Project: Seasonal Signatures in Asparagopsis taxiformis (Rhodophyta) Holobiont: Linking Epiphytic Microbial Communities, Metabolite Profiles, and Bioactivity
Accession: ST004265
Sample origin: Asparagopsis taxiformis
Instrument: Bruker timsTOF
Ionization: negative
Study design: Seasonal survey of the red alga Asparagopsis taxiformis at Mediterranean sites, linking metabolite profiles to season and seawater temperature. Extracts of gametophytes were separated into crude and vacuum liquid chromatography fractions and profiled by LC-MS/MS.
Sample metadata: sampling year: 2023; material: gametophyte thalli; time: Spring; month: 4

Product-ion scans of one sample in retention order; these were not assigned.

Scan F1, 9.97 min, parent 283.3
283.2,0.6
283.3,100.0

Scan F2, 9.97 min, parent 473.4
387.3,30.4
473.4,100.0

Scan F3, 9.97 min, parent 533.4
126.9,8.6
219.1,2.0
387.3,2.6
473.4,100.0
474.4,36.2
475.4,6.9
533.4,4.1

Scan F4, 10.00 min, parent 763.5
161.1,22.1
169.6,4.6
229.1,28.9
230.1,5.0
255.2,100.0
256.2,9.3
329.3,5.7
491.3,6.2
671.4,12.5
761.5,6.7

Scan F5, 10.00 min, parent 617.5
283.3,46.2
284.3,38.2
363.2,90.8
364.2,29.4
531.4,97.9
532.4,50.8
601.4,100.0
602.5,65.1
603.4,21.0
617.5,36.5

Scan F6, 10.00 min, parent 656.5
312.3,30.2
374.2,46.7
375.2,21.1
656.4,14.7
656.5,100.0

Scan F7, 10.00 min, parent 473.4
219.1,19.1
473.4,100.0
473.4,10.7

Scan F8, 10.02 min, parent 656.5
104.0,22.6
126.9,23.0
325.2,18.6
374.2,26.6
612.3,14.6
656.5,100.0

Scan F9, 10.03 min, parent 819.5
126.9,33.3
819.4,21.8
819.5,100.0

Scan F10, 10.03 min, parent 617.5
126.9,27.8
283.3,35.3
363.2,96.2
364.2,45.1
531.4,100.0
532.4,22.2
601.4,91.0
602.4,51.1
603.4,24.1
617.5,39.8

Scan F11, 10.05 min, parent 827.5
126.9,6.8
247.2,70.7
248.2,9.9
253.1,5.2
301.2,100.0
302.2,17.1
483.3,3.7
537.3,11.5
538.3,4.2
767.5,2.6

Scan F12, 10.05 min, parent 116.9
100.9,71.2
116.9,93.9
116.9,100.0

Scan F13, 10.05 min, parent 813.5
126.9,8.4
247.2,78.7
248.2,16.8
300.9,7.1
301.2,100.0
302.2,17.6
537.3,14.4
813.4,6.8

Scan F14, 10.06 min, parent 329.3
269.2,2.9
283.3,36.6
311.3,6.4
313.3,8.2
314.3,3.9
329.3,4.2
329.3,100.0

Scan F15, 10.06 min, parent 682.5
126.9,75.2
400.3,21.7
682.5,100.0

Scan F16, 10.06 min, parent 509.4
509.3,100.0

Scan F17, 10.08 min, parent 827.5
235.1,3.9
247.2,86.1
248.2,14.8
253.1,7.3
301.2,100.0
302.2,27.7
483.3,5.5
537.3,8.7
538.3,4.1
539.3,2.8

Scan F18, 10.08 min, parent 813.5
126.9,10.9
247.2,83.7
248.2,6.2
301.2,100.0
302.2,20.5
302.2,7.4
537.3,9.7
768.4,6.5
813.5,8.0
813.5,8.3

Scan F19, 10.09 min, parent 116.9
116.9,100.0

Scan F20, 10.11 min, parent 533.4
126.9,4.9
219.1,3.5
473.4,100.0
474.4,43.8
475.4,8.0
487.3,2.2
533.4,6.4

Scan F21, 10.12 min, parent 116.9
116.9,100.0

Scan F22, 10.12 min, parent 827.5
247.2,66.5
248.2,14.9
253.1,6.5
301.2,100.0
302.2,14.9
483.3,2.8
491.3,2.8
534.9,3.0
537.3,5.6
538.3,4.4

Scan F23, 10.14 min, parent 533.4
126.9,13.5
473.3,2.7
473.4,100.0
474.4,41.0
475.4,5.7
533.4,3.3

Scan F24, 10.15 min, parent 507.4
363.2,100.0

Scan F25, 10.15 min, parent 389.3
126.9,31.6
329.3,100.0
330.3,36.8
345.3,36.8

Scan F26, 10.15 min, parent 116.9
100.9,65.3
116.9,100.0

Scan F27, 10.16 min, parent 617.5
126.9,23.1
255.2,17.6
363.2,100.0
364.2,39.9
531.4,66.7
532.4,38.8
533.4,22.3
601.5,92.8
602.5,28.7
617.5,30.6

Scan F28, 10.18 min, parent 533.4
126.9,10.3
473.3,2.9
473.4,100.0
474.4,36.0
475.4,9.3
533.4,4.3

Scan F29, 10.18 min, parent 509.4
138.1,100.0

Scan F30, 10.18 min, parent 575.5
126.9,24.4
241.2,36.4
529.4,15.8
575.4,14.4
575.5,100.0
